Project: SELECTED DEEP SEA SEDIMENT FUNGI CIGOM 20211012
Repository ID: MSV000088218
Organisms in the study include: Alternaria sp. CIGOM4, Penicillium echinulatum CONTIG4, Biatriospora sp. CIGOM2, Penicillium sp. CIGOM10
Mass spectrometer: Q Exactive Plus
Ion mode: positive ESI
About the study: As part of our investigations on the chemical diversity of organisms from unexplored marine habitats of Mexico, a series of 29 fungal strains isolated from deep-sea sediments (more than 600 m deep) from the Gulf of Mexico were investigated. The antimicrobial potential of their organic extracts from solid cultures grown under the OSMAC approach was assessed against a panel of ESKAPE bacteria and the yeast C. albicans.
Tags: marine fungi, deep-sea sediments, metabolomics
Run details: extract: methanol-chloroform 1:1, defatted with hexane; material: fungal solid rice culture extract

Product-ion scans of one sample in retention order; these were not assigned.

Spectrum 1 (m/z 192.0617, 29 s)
mass_to_charge = [68.9823, 82.0139, 86.9928, 100.0243, 105.9630, 106.9661, 107.9599, 108.9613, 110.0087, 111.0096, 112.0063, 113.9637, 118.0349, 121.9662, 123.9644, 123.9732, 125.9641, 128.0192, 129.0202, 130.0166, 146.0298, 147.0312, 148.0267, 149.9528, 151.0352, 151.9497, 152.0361, 152.9513, 155.9746, 167.9633, 169.9602, 170.9614, 174.1491, 175.0753]
y = [11, 13, 15, 42, 562, 12, 333, 40, 149, 24, 21, 16, 15, 12, 21, 13, 11, 1000, 137, 92, 203, 27, 21, 220, 45, 129, 11, 17, 11, 153, 97, 11, 21, 38]

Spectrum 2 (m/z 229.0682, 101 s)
mass_to_charge = [55.9347, 58.0371, 60.0446, 86.0601, 86.0964, 90.9776, 105.9348, 113.9637, 114.9716, 123.9452, 128.9507, 135.9454, 145.9296, 146.9613, 153.9559, 159.9694, 161.9609, 163.9401, 163.9645, 166.1603, 179.9718, 181.9509, 182.9530, 186.9560, 204.9666, 207.9664, 227.1396, 229.0682]
y = [13, 6, 6, 9, 76, 7, 16, 16, 29, 14, 73, 30, 7, 33, 8, 11, 25, 234, 10, 6, 14, 211, 7, 30, 8, 9, 49, 1000]

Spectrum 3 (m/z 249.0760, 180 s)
mass_to_charge = [56.9651, 69.0700, 73.0286, 107.0104, 124.0734, 124.0868, 158.0303, 161.0604, 161.0963, 167.0357, 175.0752, 176.0413, 185.0466, 186.0491, 188.0513, 189.0908, 191.0703, 192.0739, 194.0519, 197.0559, 203.0709, 203.1063, 205.0858, 206.0776, 207.0649, 208.0631, 208.0946, 217.0497, 219.0652, 221.0810, 226.9556, 231.0656, 231.1016, 241.0862, 247.0594, 249.0756]
y = [86, 17, 15, 37, 59, 40, 42, 23, 33, 125, 22, 335, 1000, 27, 14, 16, 232, 24, 301, 54, 34, 29, 70, 37, 19, 31, 60, 37, 76, 33, 20, 52, 17, 35, 20, 717]

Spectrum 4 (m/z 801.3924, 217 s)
mass_to_charge = [184.0731, 210.0372, 310.1410, 311.1442, 354.1672, 355.1707, 356.1717, 426.1875, 468.1978, 470.2147, 471.2181, 472.2317]
y = [11, 114, 133, 20, 1000, 173, 13, 22, 12, 235, 53, 23]

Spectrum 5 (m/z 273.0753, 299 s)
mass_to_charge = [58.0654, 59.9295, 230.2478, 231.2513, 273.0755]
y = [14, 9, 110, 21, 1000]

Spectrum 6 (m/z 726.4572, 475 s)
mass_to_charge = [67.0545, 69.0701, 71.0857, 81.0700, 83.0855, 93.0699, 95.0856, 97.1012, 99.0805, 100.0394, 105.0699, 107.0856, 109.1014, 119.0857, 125.0962, 126.0552, 133.1014, 135.1168, 144.0656, 145.1010, 147.1167, 149.1324, 152.0341, 159.1168, 161.1325, 170.0448, 173.1324, 182.0811, 184.0735, 188.0555, 199.1482, 201.1638, 210.1127, 225.1635, 227.1790, 229.1951]
y = [532, 482, 410, 826, 373, 366, 722, 508, 383, 358, 560, 512, 470, 375, 491, 659, 388, 409, 476, 465, 452, 381, 532, 538, 646, 664, 855, 358, 894, 1000, 480, 683, 356, 388, 523, 523]

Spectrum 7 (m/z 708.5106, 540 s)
mass_to_charge = [57.0707, 439.2031, 440.2056, 495.2659, 496.2691, 497.2723, 551.3284, 552.3323, 553.3352, 607.3910, 608.3945, 609.3957, 663.4514, 664.4581]
y = [21, 121, 39, 1000, 356, 54, 667, 315, 57, 221, 91, 13, 17, 15]
